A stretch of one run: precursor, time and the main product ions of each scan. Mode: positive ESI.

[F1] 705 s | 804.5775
146.9887	49
184.0812	100
185.0821	3
599.5242	11
600.5300	3
621.5085	36
622.5073	14
623.5182	3
625.5364	3
745.5013	21
746.5083	10
747.4991	3
749.5359	3
804.5787	26

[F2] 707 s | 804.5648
146.9861	59
184.0777	100
185.0800	6
465.2418	5
599.5130	15
600.5151	5
621.4952	45
622.5004	15
625.5223	10
745.4880	30
746.4944	14
747.4920	8
749.5149	6
804.5623	51

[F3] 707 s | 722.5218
119.0888	5
121.1031	4
171.1092	7
184.0779	100
185.0814	9
186.0808	4
266.2921	12
359.2646	28
360.2703	9
361.2816	7
364.2671	10
365.2739	7
581.5007	5
582.4963	4

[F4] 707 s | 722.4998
91.0529	4
109.1002	4
117.0717	4
131.0839	5
147.1118	5
184.0715	100
266.2827	7
279.2659	7
328.2616	5
359.2518	26
360.2588	6
361.2659	13
364.2585	9
720.5778	5

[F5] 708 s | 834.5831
124.9984	3
146.9802	12
184.0723	100
185.0745	7
575.4869	3
577.5104	3
629.5386	5
649.5024	3
651.5200	11
652.5300	7
653.5409	2
775.5082	5
776.5085	4
834.5852	11

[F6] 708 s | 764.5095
109.0993	6
146.9814	7
184.0726	100
185.0756	15
186.0757	6
239.2360	5
361.2723	4
577.5061	7
583.4554	5
623.4945	29
624.4951	14
625.5107	10
627.5271	6
761.5750	4

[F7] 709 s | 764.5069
131.0844	4
146.9802	6
177.1625	5
184.0709	100
185.0731	17
313.2680	4
577.5119	7
578.5038	4
623.4863	28
624.4913	11
625.5021	9
626.5156	5
709.4987	4
761.5747	6

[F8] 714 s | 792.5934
97.1052	3
109.1073	3
184.0821	36
265.2664	8
266.2705	4
267.2796	7
339.3019	10
341.3168	7
352.3002	8
353.3031	3
354.3115	3
605.5741	100
606.5761	55
607.5785	18

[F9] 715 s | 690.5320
109.1083	17
112.1223	10
121.1072	12
135.1254	10
180.0792	11
198.0678	10
237.2248	18
250.9322	12
268.1234	11
341.3103	10
455.9044	11
549.5095	100
550.5109	49
551.5143	13

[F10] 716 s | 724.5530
146.9859	19
163.1581	15
184.0811	88
185.1423	12
279.2811	18
337.2869	100
338.2888	23
359.2703	19
361.2856	15
364.2757	19
388.2724	27
462.3142	13
583.5411	29
669.4689	18

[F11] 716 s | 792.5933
95.0915	4
111.1223	5
155.0187	5
184.0812	45
185.0858	5
265.2632	8
267.2800	7
339.3021	6
341.3174	10
352.2993	9
605.5717	100
606.5748	54
607.5779	15
649.5426	4

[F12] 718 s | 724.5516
95.0897	18
119.0910	17
137.1411	22
146.9891	29
184.0807	100
185.0852	36
186.0896	19
308.3082	17
335.2720	26
337.2859	68
359.2726	24
361.2920	31
364.2773	24
388.2753	16

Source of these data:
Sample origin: Homo sapiens
MS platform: maXis
Sample: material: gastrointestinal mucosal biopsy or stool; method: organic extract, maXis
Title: Human dataset
Tags: Human, Gastrointestinal tract
MassIVE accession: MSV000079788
